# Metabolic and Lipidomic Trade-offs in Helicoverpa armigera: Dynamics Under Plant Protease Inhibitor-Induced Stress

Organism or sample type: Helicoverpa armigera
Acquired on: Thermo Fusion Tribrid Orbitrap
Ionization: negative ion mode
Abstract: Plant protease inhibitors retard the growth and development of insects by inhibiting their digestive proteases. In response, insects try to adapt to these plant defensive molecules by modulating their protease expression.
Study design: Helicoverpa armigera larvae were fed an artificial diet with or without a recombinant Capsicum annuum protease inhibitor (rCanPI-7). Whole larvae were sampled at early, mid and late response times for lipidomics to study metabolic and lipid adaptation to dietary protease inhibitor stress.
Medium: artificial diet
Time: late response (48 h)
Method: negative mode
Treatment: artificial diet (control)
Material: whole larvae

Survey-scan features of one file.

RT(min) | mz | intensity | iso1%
17.64 | 748.840 | 7.5e4 | 53
17.64 | 680.852 | 6.8e4 | 70
17.64 | 715.847 | 6.5e4 | -
17.64 | 816.828 | 6.5e4 | 80
17.64 | 783.835 | 6.1e4 | -
17.64 | 884.815 | 5.6e4 | 72
17.64 | 1123.771 | 3.6e4 | -
17.64 | 953.801 | 3.6e4 | 35
17.64 | 377.086 | 2.2e4 | -
17.64 | 1015.775 | 2.0e4 | -
17.64 | 549.891 | 1.7e4 | -
17.64 | 749.341 | 1.6e4 | -
17.64 | 852.321 | 1.2e4 | -
17.64 | 954.303 | 1.2e4 | 108
17.64 | 1124.271 | 1.1e4 | -
17.64 | 520.934 | 1.0e4 | -
17.64 | 625.865 | 9.5e3 | -
17.67 | 817.329 | 1.9e4 | 69
17.67 | 885.316 | 1.8e4 | -
17.67 | 1096.765 | 1.6e4 | -
17.67 | 1055.285 | 1.5e4 | -
17.67 | 1017.774 | 1.4e4 | -
17.67 | 785.833 | 1.3e4 | -
17.67 | 824.814 | 1.2e4 | -
17.67 | 756.826 | 1.1e4 | -
17.67 | 858.808 | 1.1e4 | -
17.67 | 949.786 | 1.1e4 | -
17.67 | 853.822 | 1.1e4 | -
17.67 | 707.846 | 1.0e4 | -
17.67 | 1097.271 | 1.0e4 | -
17.70 | 1021.788 | 3.3e4 | 39
17.70 | 783.335 | 2.1e4 | -
17.70 | 1186.744 | 1.6e4 | -
17.70 | 1063.278 | 1.2e4 | -
17.70 | 1028.776 | 1.2e4 | -
17.70 | 409.097 | 1.1e4 | -
17.73 | 1088.777 | 4.2e4 | -
17.73 | 1055.784 | 4.0e4 | -
17.73 | 953.304 | 1.9e4 | -
17.73 | 1056.284 | 1.7e4 | -
17.73 | 1192.259 | 1.5e4 | -
17.73 | 987.298 | 1.5e4 | -
17.73 | 1021.292 | 1.5e4 | -
17.73 | 721.361 | 1.4e4 | -
17.76 | 1058.127 | 1.6e4 | -
17.76 | 1089.279 | 1.4e4 | 107
17.76 | 919.310 | 1.4e4 | -
17.76 | 968.144 | 1.2e4 | -
17.79 | 524.094 | 1.5e4 | -
17.79 | 1164.752 | 1.3e4 | -
17.79 | 931.017 | 1.1e4 | -
17.82 | 1157.267 | 1.4e4 | -
17.85 | 725.964 | 1.2e4 | -
